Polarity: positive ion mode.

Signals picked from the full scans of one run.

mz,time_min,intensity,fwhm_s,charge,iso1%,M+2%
186.969,0.19,1.1e2,29,-,-,-
297.083,0.27,4.2e1,35,-,-,-
114.959,0.34,4.7e1,29,-,-,-
142.991,0.54,5.5e1,33,-,-,-
413.865,0.73,1.1e2,4,-,-,-
576.822,0.75,1.0e2,5,-,-,-
674.803,0.75,1.0e2,6,-,-,-
462.842,0.75,8.1e1,5,-,-,-
313.917,0.75,8.1e1,4,-,-,-
530.855,0.75,8.1e1,5,-,-,-
673.812,0.75,8.1e1,5,-,-,-
753.775,0.75,4.3e1,5,-,-,-
198.935,0.76,1.2e3,5,-,-,-
110.002,0.76,1.0e3,5,-,-,-
214.913,0.76,1.0e3,6,-,-,-
458.848,0.76,9.1e2,5,1,26,23
182.959,0.76,7.3e2,5,-,-,-
442.870,0.76,6.6e2,5,1,38,40
223.986,0.76,6.0e2,5,-,-,-
572.827,0.76,5.2e2,6,1,41,53
125.984,0.76,5.2e2,7,-,-,-
328.893,0.76,4.9e2,5,1,20,25
344.870,0.76,4.7e2,5,-,-,-
556.849,0.76,3.9e2,5,-,-,-
588.803,0.76,3.9e2,5,1,33,32
111.009,0.76,3.8e2,8,-,-,-
474.827,0.76,3.7e2,6,-,-,-
112.005,0.76,3.5e2,7,-,-,-
200.937,0.76,3.3e2,5,-,-,-
199.940,0.76,3.2e2,5,-,-,-
398.899,0.76,2.7e2,5,-,-,-
183.961,0.76,2.4e2,6,-,-,-
184.959,0.76,2.4e2,5,-,-,-
558.845,0.76,2.3e2,5,-,-,-
414.874,0.76,2.2e2,5,-,-,-
426.894,0.76,2.1e2,5,1,43,42
224.988,0.76,2.1e2,5,-,-,-
225.985,0.76,1.9e2,5,-,-,-
702.782,0.76,1.9e2,5,-,-,-
239.965,0.76,1.8e2,5,-,-,-
400.899,0.76,1.7e2,5,-,-,-
128.019,0.76,1.6e2,7,-,-,-
686.810,0.76,1.6e2,4,-,-,-
688.803,0.76,1.5e2,5,-,-,-
151.034,0.76,1.5e2,6,-,-,-
687.803,0.76,1.4e2,5,-,-,-
129.037,0.76,1.4e2,6,-,-,-
528.856,0.76,1.4e2,5,-,-,-
399.900,0.76,1.4e2,5,-,-,-
415.873,0.76,1.4e2,6,-,-,-
114.988,0.76,1.2e2,6,-,-,-
718.762,0.76,1.1e2,4,1,51,-
704.785,0.76,1.0e2,5,-,-,-
542.870,0.76,9.3e1,5,-,-,-
644.831,0.76,7.9e1,6,-,-,-
383.923,0.76,7.6e1,5,-,-,-
314.914,0.76,7.2e1,4,-,-,-
818.752,0.76,7.1e1,5,1,67,-
802.773,0.76,6.6e1,5,-,-,-
730.785,0.76,5.9e1,6,-,-,-
746.770,0.76,5.9e1,7,-,-,-
768.776,0.76,5.8e1,7,-,-,-
127.024,0.76,5.6e1,6,-,-,-
682.792,0.76,5.1e1,5,-,-,-
744.783,0.76,5.0e1,7,-,-,-
747.769,0.76,4.9e1,4,-,-,-
170.065,0.76,4.8e1,5,-,-,-
785.785,0.76,4.5e1,7,-,-,-
902.736,0.76,4.3e1,5,-,-,-
779.769,0.76,3.9e1,7,-,-,-
817.756,0.78,7.0e1,4,-,-,-
711.775,0.78,4.7e1,5,-,-,-
806.746,0.80,5.0e1,7,-,-,-
878.734,0.80,4.6e1,6,-,-,-
958.696,0.82,7.0e1,5,-,-,-
143.960,0.83,5.0e1,6,-,-,-
130.048,0.85,4.9e2,4,-,-,-
106.050,0.85,1.4e2,3,-,-,-
105.110,0.85,1.4e2,3,-,-,-
147.073,0.87,5.8e2,4,-,-,-
120.063,0.87,1.7e2,3,-,-,-
219.023,0.87,1.6e2,5,-,-,-
102.053,0.87,1.2e2,3,-,-,-
233.061,0.87,8.9e1,7,-,-,-
445.082,0.87,5.2e1,4,-,-,-
203.049,0.88,5.6e2,6,-,-,-
282.009,0.88,6.9e1,5,-,-,-
127.038,0.90,1.8e2,4,-,-,-
482.057,0.90,5.3e1,5,-,-,-
324.010,0.90,4.4e1,3,-,-,-
297.082,0.90,4.1e1,5,-,-,-
439.135,0.92,2.6e2,3,-,-,-
455.111,0.92,1.8e2,3,-,-,-
163.059,0.94,4.1e1,9,-,-,-
162.073,0.95,6.3e2,3,-,-,-
116.068,0.95,5.3e2,3,-,-,-
307.096,0.95,6.6e1,3,-,-,-
624.137,0.95,3.8e1,4,-,-,-
365.099,0.97,4.1e2,5,-,-,-
362.086,0.97,2.2e2,3,-,-,-
238.035,0.97,1.9e2,5,-,-,-
325.107,0.97,1.9e2,7,-,-,-
145.049,0.97,9.3e1,9,-,-,-
396.027,0.97,5.9e1,5,-,-,-
414.042,0.97,4.4e1,7,-,-,-
434.980,0.97,3.8e1,8,-,-,-
533.057,0.99,6.2e2,4,-,-,-
535.054,0.99,2.7e2,4,-,-,-
499.106,0.99,1.9e2,3,-,-,-
128.068,0.99,9.4e1,3,-,-,-
281.058,0.99,7.2e1,6,-,-,-
537.051,0.99,5.8e1,6,-,-,-
497.005,0.99,4.6e1,6,-,-,-
371.006,1.00,2.0e2,6,-,-,-
373.003,1.00,1.1e2,7,-,-,-
157.010,1.00,9.6e1,11,-,-,-
425.036,1.00,9.0e1,8,-,-,-
353.029,1.00,6.1e1,5,-,-,-
291.014,1.02,4.5e2,7,1,26,25
130.084,1.02,3.0e2,5,-,-,-
306.991,1.02,2.9e2,11,-,-,-
441.012,1.02,1.2e2,7,-,-,-
130.995,1.02,1.2e2,8,-,-,-
153.998,1.02,9.0e1,12,-,-,-
568.891,1.02,7.9e1,10,-,-,-
627.942,1.02,4.3e1,5,-,-,-
118.084,1.04,1.9e2,7,-,-,-
172.975,1.04,5.9e1,15,-,-,-
647.910,1.04,4.1e1,6,-,-,-
318.964,1.05,3.8e1,13,-,-,-
585.870,1.09,4.1e1,11,-,-,-
452.843,1.11,6.6e1,13,-,-,-
169.974,1.11,6.3e1,7,-,-,-
187.976,1.11,5.4e1,11,-,-,-
328.958,1.12,1.4e2,9,-,-,-
233.967,1.12,1.1e2,19,-,-,-
229.952,1.12,8.2e1,9,-,-,-
187.979,1.12,6.8e1,14,-,-,-
583.862,1.12,5.7e1,12,-,-,-
580.860,1.12,4.7e1,9,1,58,82
321.958,1.14,2.0e2,14,-,-,-
330.939,1.14,5.4e1,8,-,-,-
324.963,1.16,1.3e3,14,1,12,49
277.968,1.16,3.2e2,10,-,-,-
322.965,1.16,1.5e2,13,-,-,-
328.954,1.16,1.4e2,8,-,-,-
317.963,1.16,1.2e2,14,-,-,-
645.919,1.16,6.8e1,12,-,-,-
458.986,1.16,6.8e1,12,-,-,-
586.863,1.16,6.7e1,14,-,-,-
450.840,1.16,6.5e1,10,-,-,-
584.862,1.16,4.8e1,10,-,-,-
334.929,1.17,5.1e1,11,-,-,-
231.971,1.19,2.4e2,17,-,-,-
236.951,1.19,9.7e1,19,-,-,-
449.846,1.19,4.3e1,14,-,-,-
169.972,1.21,5.3e1,9,-,-,-
238.947,1.21,4.1e1,20,-,-,-
185.971,1.21,3.8e1,18,-,-,-
142.988,1.29,4.0e1,7,-,-,-
118.084,1.31,1.7e2,6,-,-,-
141.959,1.31,6.2e1,8,-,-,-
187.983,1.38,1.0e2,7,-,-,-
128.952,1.38,3.8e1,10,-,-,-
158.961,1.43,5.2e1,15,-,-,-
139.987,1.43,4.8e1,16,-,-,-
141.956,1.45,6.0e1,19,-,-,-
157.974,1.48,1.7e2,4,-,-,-
150.057,1.48,9.4e1,6,-,-,-
159.968,1.48,6.5e1,9,-,-,-
305.963,1.48,5.4e1,8,-,-,-
297.081,1.48,4.3e1,17,-,-,-
382.970,1.48,4.2e1,8,-,-,-
308.085,1.50,9.4e2,6,1,15,-
201.957,1.50,5.6e1,7,-,-,-
159.972,1.50,5.3e1,7,-,-,-
440.973,1.51,1.4e3,4,1,16,45
437.966,1.51,4.2e2,5,1,44,-
129.016,1.51,3.1e2,7,-,-,-
393.976,1.51,2.8e2,6,-,-,-
433.972,1.51,1.4e2,4,-,-,-
157.011,1.51,9.7e1,5,-,-,-
568.858,1.51,8.9e1,4,-,-,-
147.027,1.51,8.6e1,7,-,-,-
566.852,1.51,8.4e1,5,-,-,-
565.860,1.51,6.5e1,6,-,-,-
567.852,1.51,6.2e1,4,-,-,-
435.972,1.51,5.5e1,7,-,-,-
447.935,1.51,5.0e1,4,-,-,-
296.955,1.51,3.7e1,6,-,-,-
289.977,1.53,3.1e2,7,-,-,-
139.001,1.53,2.4e2,5,-,-,-
291.969,1.53,1.7e2,7,-,-,-
175.021,1.53,9.3e1,5,-,-,-
111.007,1.53,7.0e1,7,1,12,-
450.928,1.53,5.6e1,8,-,-,-
215.017,1.53,5.6e1,5,-,-,-
359.934,1.53,4.0e1,6,-,-,-
297.079,1.55,3.7e1,14,-,-,-
140.993,1.58,8.5e1,85,-,-,-
158.963,1.58,4.8e1,10,-,-,-
101.964,1.60,7.5e1,76,-,-,-
141.960,1.60,6.9e1,5,-,-,-
158.960,1.60,5.3e1,10,-,-,-
100.507,1.60,4.1e1,15,-,-,-
142.992,1.60,3.9e1,12,-,-,-
184.984,1.62,1.1e2,115,-,-,-
130.048,1.65,4.8e1,7,-,-,-
231.970,1.67,5.4e1,16,-,-,-
169.972,1.68,5.6e1,13,-,-,-
285.938,1.68,4.5e1,10,-,-,-
254.987,1.70,4.5e2,10,1,13,-
213.961,1.70,4.5e2,10,1,9,49
256.975,1.70,3.1e2,9,-,-,-
326.962,1.70,1.8e2,9,-,-,-
211.960,1.70,6.2e1,9,-,-,-
258.981,1.70,4.5e1,10,-,-,-
306.955,1.70,4.4e1,12,-,-,-
217.953,1.70,3.9e1,8,-,-,-
228.965,1.72,1.2e2,10,-,-,-
229.962,1.72,3.7e1,6,-,-,-
185.972,1.77,4.0e1,13,-,-,-
139.989,1.79,4.5e1,14,-,-,-
143.958,1.80,2.7e2,121,-,-,-
141.958,1.80,6.6e1,16,-,-,-
332.130,1.84,2.6e2,4,-,-,-
145.953,1.84,1.2e2,89,-,-,-
173.137,1.84,1.2e2,5,-,-,-
424.097,1.85,4.8e1,8,-,-,-
182.079,1.90,1.6e2,3,-,-,-
101.021,1.92,2.2e2,4,-,-,-
171.989,1.92,1.8e2,4,-,-,-
217.967,1.92,1.6e2,7,-,-,-
173.987,1.94,3.8e1,5,-,-,-
139.989,1.96,4.4e1,20,-,-,-
133.105,2.07,7.8e1,4,-,-,-
132.100,2.09,3.2e2,10,-,-,-
141.961,2.11,7.9e1,7,-,-,-
141.958,2.23,7.6e1,131,-,-,-
186.967,2.33,8.3e1,32,-,-,-
154.965,2.33,3.8e1,30,-,-,-
146.058,2.36,2.6e2,4,-,-,-
209.042,2.41,2.1e2,3,-,-,-
139.987,2.45,4.1e1,18,-,-,-
120.078,2.57,6.5e2,3,-,-,-
240.046,2.60,4.7e2,5,-,-,-
384.109,2.65,1.9e2,5,-,-,-
308.128,2.69,5.4e2,5,1,20,-
186.964,2.74,7.2e1,9,-,-,-
154.965,2.81,4.3e1,24,-,-,-
139.987,2.84,4.2e1,9,-,-,-
342.209,2.94,5.0e1,4,-,-,-
139.985,2.94,4.4e1,12,-,-,-
130.064,2.99,2.4e2,3,1,11,-
162.052,3.03,4.2e1,4,-,-,-
141.961,3.11,6.9e1,12,-,-,-
188.066,3.21,8.1e2,4,-,-,-
339.985,3.21,7.8e1,3,-,-,-
205.092,3.23,7.9e2,4,-,-,-
139.986,3.23,5.2e1,46,-,-,-
425.049,3.23,5.2e1,7,-,-,-
427.038,3.23,3.9e1,4,-,-,-
186.967,3.25,7.5e1,11,-,-,-
277.161,3.30,6.5e2,4,-,-,-
137.963,3.30,4.6e1,57,-,-,-
186.959,3.33,7.3e1,6,-,-,-
113.963,3.37,5.1e1,71,-,-,-
154.966,3.38,3.9e1,31,-,-,-
139.037,3.44,1.3e2,3,-,-,-
207.060,3.44,7.3e1,4,-,-,-
388.994,3.44,6.2e1,4,-,-,-
130.065,3.44,5.6e1,4,-,-,-
339.982,3.44,4.8e1,5,-,-,-
251.977,3.45,1.8e2,4,-,-,-
233.967,3.45,1.6e2,4,-,-,-
342.990,3.45,1.5e2,4,-,-,-
248.968,3.45,7.9e1,4,-,-,-
253.972,3.45,6.2e1,4,-,-,-
249.082,3.50,5.6e2,4,-,-,-
138.978,3.50,6.4e1,98,-,-,-
140.992,3.52,7.5e1,121,-,-,-
140.952,3.55,5.6e1,23,-,-,-
145.953,3.57,9.0e1,101,-,-,-
757.210,3.57,7.9e1,4,-,-,-
277.163,3.59,1.6e2,6,-,-,-
125.964,3.64,3.7e1,60,-,-,-
664.125,3.69,4.6e1,5,-,-,-
111.017,3.72,5.6e1,14,-,-,-
440.138,3.74,6.8e1,6,-,-,-
741.217,3.76,2.9e3,4,1,37,-
595.158,3.76,5.2e2,6,-,-,-
433.108,3.76,4.1e2,4,-,-,-
651.076,3.76,9.6e1,6,-,-,-
207.063,3.84,3.7e2,4,-,-,-
500.197,3.86,1.1e2,7,-,-,-
490.267,3.88,1.0e2,9,-,-,-
140.987,3.88,7.4e1,13,-,-,-
207.062,3.98,1.1e2,7,-,-,-
186.965,3.98,6.4e1,8,-,-,-
111.017,4.00,6.6e1,5,-,-,-
154.966,4.00,4.2e1,34,-,-,-
207.135,4.03,6.3e2,4,-,-,-
176.968,4.03,9.9e1,5,-,-,-
331.123,4.03,6.6e1,4,-,-,-
133.975,4.06,4.3e1,56,-,-,-
380.095,4.08,1.6e2,4,-,-,-
757.213,4.12,1.3e2,8,1,38,10
101.008,4.13,4.1e1,92,-,-,-
139.984,4.15,3.9e1,7,-,-,-
191.140,4.17,1.1e2,5,-,-,-
193.047,4.22,1.7e2,4,-,-,-
186.954,4.22,5.7e1,21,-,-,-
303.130,4.23,5.5e2,4,-,-,-
595.158,4.29,3.1e3,4,1,34,10
236.179,4.29,4.7e2,4,-,-,-
162.052,4.29,3.0e2,4,-,-,-
433.105,4.29,2.7e2,4,-,-,-
144.042,4.29,1.3e2,3,-,-,-
176.967,4.29,6.9e1,6,-,-,-
145.048,4.29,6.0e1,5,-,-,-
111.018,4.29,5.1e1,11,-,-,-
231.046,4.30,8.3e1,4,-,-,-
381.043,4.30,7.6e1,4,-,-,-
127.038,4.30,7.2e1,4,-,-,-
741.217,4.37,4.0e2,4,-,-,-
207.138,4.39,1.3e2,5,-,-,-
477.181,4.40,1.5e2,3,-,-,-
154.966,4.44,4.2e1,84,-,-,-
581.104,4.49,6.1e1,4,-,-,-
207.135,4.57,4.4e2,4,-,-,-
225.145,4.57,2.1e2,4,-,-,-
489.118,4.57,1.4e2,5,-,-,-
189.124,4.57,1.2e2,4,-,-,-
164.070,4.57,4.1e1,3,-,-,-
176.969,4.57,4.1e1,5,-,-,-
182.079,4.59,1.3e2,5,-,-,-
579.163,4.63,4.7e3,4,1,36,10
433.106,4.63,1.6e3,4,1,24,-
530.053,4.63,2.6e2,6,-,-,-
676.109,4.63,2.6e2,4,-,-,-
681.094,4.63,1.4e2,6,-,-,-
632.072,4.63,9.9e1,4,-,-,-
528.189,4.63,7.7e1,3,-,-,-
573.072,4.63,5.5e1,5,-,-,-
418.083,4.68,5.7e1,5,-,-,-
137.964,4.68,5.3e1,81,-,-,-
111.017,4.73,9.3e1,6,-,-,-
141.957,4.73,6.2e1,18,-,-,-
139.988,4.73,4.4e1,34,-,-,-
133.973,4.74,5.4e1,33,-,-,-
137.961,4.76,4.6e1,4,-,-,-
140.951,4.78,5.9e1,65,-,-,-
335.082,4.81,9.1e1,4,-,-,-
189.126,4.83,4.5e1,5,-,-,-
466.190,4.86,1.9e2,4,-,-,-
322.986,4.86,4.7e1,8,-,-,-
737.079,4.91,1.2e3,4,1,37,46
1077.156,4.91,1.0e3,3,1,48,57
340.073,4.91,5.7e2,5,-,-,-
208.067,4.91,5.2e2,4,-,-,-
647.117,4.91,5.2e2,3,1,33,-
809.315,4.91,3.9e2,3,-,-,-
394.037,4.91,3.8e2,4,-,-,-
735.077,4.91,3.0e2,3,1,34,-
341.081,4.91,3.0e2,7,1,18,-
353.014,4.91,2.8e2,5,1,20,-
231.972,4.91,2.7e2,5,-,-,-
175.037,4.91,2.3e2,6,-,-,-
396.031,4.91,1.7e2,4,-,-,-
233.969,4.91,1.1e2,5,-,-,-
686.243,4.91,1.1e2,5,-,-,-
734.067,4.91,1.1e2,7,-,-,-
209.066,4.91,1.0e2,4,-,-,-
679.141,4.91,8.1e1,6,-,-,-
363.066,4.91,7.0e1,6,-,-,-
353.011,4.93,2.6e2,7,1,21,-
339.064,4.93,1.6e2,5,-,-,-
350.003,4.93,6.8e1,4,-,-,-
811.309,4.93,4.7e1,6,-,-,-
169.973,4.93,4.1e1,10,-,-,-
825.318,4.95,1.3e2,13,1,70,33
469.176,4.95,1.2e2,4,-,-,-
225.069,4.95,5.7e1,8,-,-,-
379.090,4.97,1.1e3,4,-,-,-
207.059,5.00,1.3e3,10,-,-,-
397.001,5.00,6.2e2,6,1,19,38
358.107,5.00,3.4e2,8,-,-,-
435.018,5.00,1.8e2,6,-,-,-
436.012,5.00,1.3e2,8,-,-,-
730.076,5.00,9.6e1,7,-,-,-
359.116,5.00,8.0e1,4,-,-,-
431.018,5.00,5.1e1,5,-,-,-
209.150,5.02,8.5e1,5,-,-,-
400.997,5.02,4.1e1,5,-,-,-
305.146,5.05,1.0e2,4,-,-,-
573.266,5.07,1.1e2,4,1,38,-
331.123,5.14,8.6e1,5,-,-,-
559.195,5.15,1.9e2,9,-,-,-
408.984,5.15,1.3e2,7,-,-,-
207.137,5.15,1.3e2,7,-,-,-
